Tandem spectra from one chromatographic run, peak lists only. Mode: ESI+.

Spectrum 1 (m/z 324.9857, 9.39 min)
mz,intensity
192.9305,15
208.9001,9
239.1979,14
265.2275,22
267.2419,14
269.0471,10
279.2107,32
289.2885,20
293.1635,10
307.2737,100

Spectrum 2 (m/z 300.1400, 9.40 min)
mz,intensity
137.1673,12
154.1626,6
168.1681,6
180.0896,14
242.0426,21
244.1928,15
264.1278,18
265.2252,19
282.1797,90
283.1531,100

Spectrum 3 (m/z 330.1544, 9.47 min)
mz,intensity
145.0727,7
186.0610,26
207.1134,100
256.2580,6
268.2295,24
269.3171,8
270.2893,6
272.0505,8
311.2198,6
313.2469,20

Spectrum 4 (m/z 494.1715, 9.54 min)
mz,intensity
95.0854,24
167.9937,26
277.2135,28
283.2628,100
326.8425,90
336.8386,39
422.9526,33
434.9833,27
443.8548,30
450.3479,30

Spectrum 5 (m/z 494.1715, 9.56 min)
mz,intensity
311.1551,5
431.3254,8
434.3844,9
435.1918,8
448.3291,5
450.3524,7
458.4887,5
475.3626,25
476.3464,100
477.4107,54

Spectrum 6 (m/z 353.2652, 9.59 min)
mz,intensity
109.1143,24
123.1264,33
151.1494,24
165.1480,26
193.1826,32
230.0585,81
265.1551,22
293.1703,40
317.2290,41
335.2708,100

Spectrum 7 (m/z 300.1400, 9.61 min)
mz,intensity
101.0979,15
127.9807,14
137.0439,17
153.0098,21
237.1822,36
254.3174,33
259.1002,14
264.2952,16
282.2661,100
283.3487,98

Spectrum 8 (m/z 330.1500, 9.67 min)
mz,intensity
145.0576,8
186.0100,26
207.0590,100
258.1192,7
268.2994,26
269.2628,8
272.1603,13
295.2237,33
312.2910,10
313.1711,33

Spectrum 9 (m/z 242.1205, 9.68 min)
mz,intensity
130.1300,11
142.0945,12
168.9732,20
181.9965,68
186.2198,12
200.0316,33
206.2498,13
207.1589,13
224.0845,100
225.0629,79

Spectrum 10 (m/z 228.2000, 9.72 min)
mz,intensity
95.1325,3
97.0850,3
109.0919,4
115.0631,2
129.1500,3
151.1933,3
175.1332,43
193.1353,100
193.8973,2
211.2008,96

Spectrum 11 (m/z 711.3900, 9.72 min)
mz,intensity
133.9680,1
181.0258,1
184.0719,2
369.1821,100
447.1689,30
528.4393,1
597.2765,2
621.3096,6
635.1922,1
653.3345,11

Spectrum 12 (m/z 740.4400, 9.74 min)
mz,intensity
154.2012,3
171.1383,4
184.0731,94
309.2782,14
369.1821,100
447.1697,24
597.2763,6
621.3206,6
653.3351,10
659.7023,3

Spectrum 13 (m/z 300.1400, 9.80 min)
mz,intensity
99.0126,14
198.1823,6
225.9524,9
237.2612,5
255.1525,6
256.1851,6
257.0753,10
272.1882,7
282.1820,32
283.2313,100

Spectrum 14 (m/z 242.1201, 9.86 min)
mz,intensity
81.0129,15
165.1931,11
182.1378,75
183.0402,18
200.8275,22
206.0000,15
207.0704,14
223.0748,17
224.2077,100
225.1777,45

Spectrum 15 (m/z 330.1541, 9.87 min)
mz,intensity
124.0300,6
186.1225,23
207.0808,100
269.2921,8
270.1406,7
272.0356,8
294.3287,7
295.2511,5
311.2570,7
313.2925,12

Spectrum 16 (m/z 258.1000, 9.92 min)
mz,intensity
92.0974,8
170.0993,13
186.1732,9
197.0864,8
198.0983,10
198.9864,31
209.9671,21
212.1111,11
240.2088,46
241.0843,100

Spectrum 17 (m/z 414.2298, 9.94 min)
mz,intensity
191.0715,19
301.0423,100
302.2636,26
326.9606,21
354.1855,24
355.1411,19
357.1795,43
395.2461,70
396.1919,89
397.2417,98

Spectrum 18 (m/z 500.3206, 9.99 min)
mz,intensity
227.1779,9
316.2532,10
370.1841,9
415.1709,23
440.1548,18
442.0844,13
444.1900,13
481.2480,15
482.2549,47
483.2849,100

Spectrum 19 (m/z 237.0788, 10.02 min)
mz,intensity
105.0477,14
112.9798,14
123.1502,10
170.8910,19
177.0454,30
179.2307,28
191.1988,13
209.8835,14
218.0122,46
219.2188,100

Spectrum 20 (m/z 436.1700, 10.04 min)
mz,intensity
163.0605,15
165.0571,8
215.7777,2
237.0794,82
238.0797,29
239.0759,100
243.0948,2
301.0626,2
387.1129,4
394.2082,2

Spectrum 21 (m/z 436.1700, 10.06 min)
mz,intensity
237.0306,8
238.0273,4
239.0243,13
385.2240,1
387.0287,100
417.2899,3
418.4190,5
419.0453,16

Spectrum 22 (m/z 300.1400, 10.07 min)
mz,intensity
135.8544,4
138.1225,4
141.1644,7
177.1922,8
209.1979,10
240.1464,16
242.2363,8
257.8479,8
282.2444,31
283.2225,100

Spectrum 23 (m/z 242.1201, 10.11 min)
mz,intensity
105.0623,12
139.9982,16
169.0421,22
182.1052,47
189.0706,14
196.1500,15
200.0481,25
207.0233,74
224.1719,100
225.2015,61

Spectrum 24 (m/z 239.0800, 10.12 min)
mz,intensity
89.0719,14
133.0986,55
163.1934,16
177.1599,44
181.0698,28
193.2047,19
197.1228,24
207.2558,18
212.0718,16
221.2235,100

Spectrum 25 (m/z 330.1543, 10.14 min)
mz,intensity
186.0864,33
207.0919,100
253.0405,8
258.1681,9
268.2896,30
269.2636,10
270.1812,7
272.1840,13
312.2546,28
313.2241,18

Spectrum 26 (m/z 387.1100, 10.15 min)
mz,intensity
163.0046,100
163.9970,28
165.0320,64
180.9845,4
239.0740,3
281.0905,4
283.1403,7
329.2814,3
331.2430,5
369.3439,11

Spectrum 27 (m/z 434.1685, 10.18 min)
mz,intensity
236.9985,30
311.2262,1
384.1321,3
385.0642,100
415.1858,7
416.2558,11
417.0769,19

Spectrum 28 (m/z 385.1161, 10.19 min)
mz,intensity
147.0657,2
149.0449,12
163.0605,100
181.0712,21
237.0792,5
281.0511,27
297.0457,5
299.0616,21
324.3272,2
385.1185,4

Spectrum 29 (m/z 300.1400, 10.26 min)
mz,intensity
121.1365,27
123.1433,27
166.9482,17
167.9810,26
198.1379,27
199.1432,20
229.2493,20
240.2856,16
272.2753,14
283.2326,100

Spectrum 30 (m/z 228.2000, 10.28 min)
mz,intensity
95.0346,4
97.1066,3
109.0644,2
129.0662,3
133.0702,2
151.0037,3
175.0679,42
193.0757,96
210.2138,16
211.1135,100

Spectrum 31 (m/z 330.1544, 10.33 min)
mz,intensity
124.1124,8
145.0960,10
186.0995,37
207.1656,100
258.0984,13
269.3053,13
295.2760,10
311.2912,8
312.2837,29
313.2792,25

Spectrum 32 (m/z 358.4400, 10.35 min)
mz,intensity
267.9679,1
269.9658,3
300.8453,1
318.8560,9
328.8516,5
358.4449,100

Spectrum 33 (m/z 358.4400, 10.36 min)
mz,intensity
151.1283,31
226.1445,51
252.2636,22
284.0980,33
285.2133,24
298.2419,31
317.2890,27
340.2160,100
341.3160,51
341.9831,33

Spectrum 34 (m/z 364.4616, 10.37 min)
mz,intensity
252.1133,14
285.2901,15
305.2677,35
306.3258,19
307.2410,17
308.6957,20
336.8422,27
346.3196,100
347.2131,57
355.0184,14

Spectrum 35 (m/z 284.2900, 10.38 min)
mz,intensity
166.9514,7
168.0387,11
199.9360,13
222.9119,9
224.1661,25
225.2336,8
226.1814,6
248.1505,10
266.1559,100
267.1380,32

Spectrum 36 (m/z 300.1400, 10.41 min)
mz,intensity
168.1815,11
212.1745,20
239.2285,25
240.2851,33
255.2960,12
265.1693,44
270.3220,25
272.1986,10
282.2101,25
283.2691,100

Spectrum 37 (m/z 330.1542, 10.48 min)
mz,intensity
145.0335,13
186.0876,41
207.1083,100
258.1153,14
268.2546,39
269.2947,9
270.2900,12
311.2649,12
312.2153,30
313.1471,23

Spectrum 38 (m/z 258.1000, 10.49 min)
mz,intensity
108.9901,9
155.0739,10
160.0517,10
186.1913,26
187.9199,14
216.2542,13
230.2934,10
239.1808,11
240.2136,66
241.2166,100

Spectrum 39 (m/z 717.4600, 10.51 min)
mz,intensity
191.0616,18
410.1762,6
508.2997,3
532.2183,12
588.1608,7
642.8246,3
644.2361,45
698.5388,4
699.5714,18
700.3628,100

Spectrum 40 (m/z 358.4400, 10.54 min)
mz,intensity
227.9263,2
229.9239,4
239.9212,2
267.9682,14
269.9660,30
300.8450,9
316.8571,2
317.8604,4
318.8562,100
328.8518,50

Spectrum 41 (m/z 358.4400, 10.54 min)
mz,intensity
269.1911,84
271.1020,45
298.1232,48
298.9704,44
300.1798,41
326.2023,34
330.2714,36
340.1737,100
341.2428,85
342.1084,55

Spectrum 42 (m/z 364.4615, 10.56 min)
mz,intensity
277.2083,17
304.3275,28
306.2539,19
307.2021,25
308.1291,13
322.0708,16
336.9167,27
346.2093,94
347.2169,100
354.9612,20

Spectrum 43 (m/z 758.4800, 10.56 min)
mz,intensity
184.0732,100
221.0842,6
281.0507,11
299.0621,9
341.0172,10
355.0693,8
415.0361,9
429.0900,4
575.4265,30
699.4203,15

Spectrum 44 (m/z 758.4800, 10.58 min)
mz,intensity
184.0065,33
280.9756,31
503.0996,22
505.2289,16
673.2054,18
689.5898,18
690.6194,23
698.8413,24
699.4634,100
740.6980,38

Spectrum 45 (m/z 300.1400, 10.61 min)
mz,intensity
153.0021,15
212.1128,22
222.0424,21
254.2052,32
258.0795,18
264.7288,16
269.9722,39
272.1963,18
282.1134,40
283.1342,100

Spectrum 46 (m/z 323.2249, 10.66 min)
mz,intensity
193.0285,13
235.0890,18
262.2087,12
263.1046,23
265.1393,25
277.2141,14
281.1461,13
287.1176,14
305.3083,100
306.2386,13

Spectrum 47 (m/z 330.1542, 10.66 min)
mz,intensity
145.1043,7
186.0580,11
258.0972,1
330.1552,100

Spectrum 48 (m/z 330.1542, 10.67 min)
mz,intensity
145.1404,11
186.1102,53
205.8050,8
207.0184,100
255.2069,10
272.2010,16
284.1918,5
311.3804,5
312.2901,42
313.2528,14

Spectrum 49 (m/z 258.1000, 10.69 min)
mz,intensity
117.1513,9
155.0353,17
186.0588,11
196.2071,12
198.0180,12
199.0574,15
213.1596,13
223.2297,32
226.1310,14
241.2408,100

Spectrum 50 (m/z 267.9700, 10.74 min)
mz,intensity
123.0102,41
175.0859,13
176.1310,22
209.1647,24
225.2632,18
226.1684,16
232.2444,17
240.2622,12
250.2296,100
251.1659,16

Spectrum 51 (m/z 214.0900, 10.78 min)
mz,intensity
97.0148,9
114.0887,11
126.0373,9
137.1339,15
154.0558,18
172.1046,21
178.1094,20
179.1110,26
196.1357,100
197.1141,63

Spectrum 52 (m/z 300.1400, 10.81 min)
mz,intensity
127.0057,15
136.9951,11
173.0873,9
181.0514,8
212.1007,12
223.1090,10
252.8853,8
264.1867,19
282.2206,78
283.2022,100

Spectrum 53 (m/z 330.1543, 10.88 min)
mz,intensity
145.0782,9
186.0923,23
207.0339,100
258.1730,11
268.3049,40
269.3391,12
272.2324,9
311.2515,9
312.3186,61
313.1597,31

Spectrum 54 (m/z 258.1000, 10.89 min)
mz,intensity
137.0788,6
138.0921,5
186.0082,10
190.0048,7
197.2433,6
199.0858,12
212.1399,4
223.2839,7
239.9669,51
241.0157,100

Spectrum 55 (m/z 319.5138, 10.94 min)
mz,intensity
96.0953,29
111.1063,100
127.1676,42
175.2175,27
177.0880,20
191.1101,34
223.1605,31
239.2951,41
278.8385,33
301.3172,56

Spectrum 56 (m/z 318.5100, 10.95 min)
mz,intensity
78.0124,6
95.1153,100
122.1603,8
126.0026,9
127.1654,77
142.0888,5
143.1670,27
146.1899,7
182.2089,8
191.2436,18

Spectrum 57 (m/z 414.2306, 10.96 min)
mz,intensity
171.0050,3
189.0157,5
301.1407,22
302.1443,4
328.8338,1
414.2314,100

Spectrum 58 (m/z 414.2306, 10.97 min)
mz,intensity
189.1064,5
301.1089,100
302.2124,18
327.0983,7
344.8778,9
357.1854,13
379.2502,7
395.2735,26
396.2530,22
397.2349,24

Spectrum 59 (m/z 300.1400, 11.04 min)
mz,intensity
124.0255,7
152.0357,22
196.8924,8
205.2450,6
210.1943,7
236.2894,6
240.2462,21
282.2031,100
283.2482,93
284.1757,12

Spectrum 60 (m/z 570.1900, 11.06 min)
mz,intensity
371.0499,12
372.1084,8
373.0445,28
477.3921,18
478.3644,11
504.9418,4
519.4416,4
520.4188,9
521.1032,100
553.3749,6

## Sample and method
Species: Homo sapiens
Instrument: LTQ Velos ETD
Clinical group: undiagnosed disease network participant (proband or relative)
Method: LC-MS/MS lipidomics positive mode
Material: blood plasma
Title: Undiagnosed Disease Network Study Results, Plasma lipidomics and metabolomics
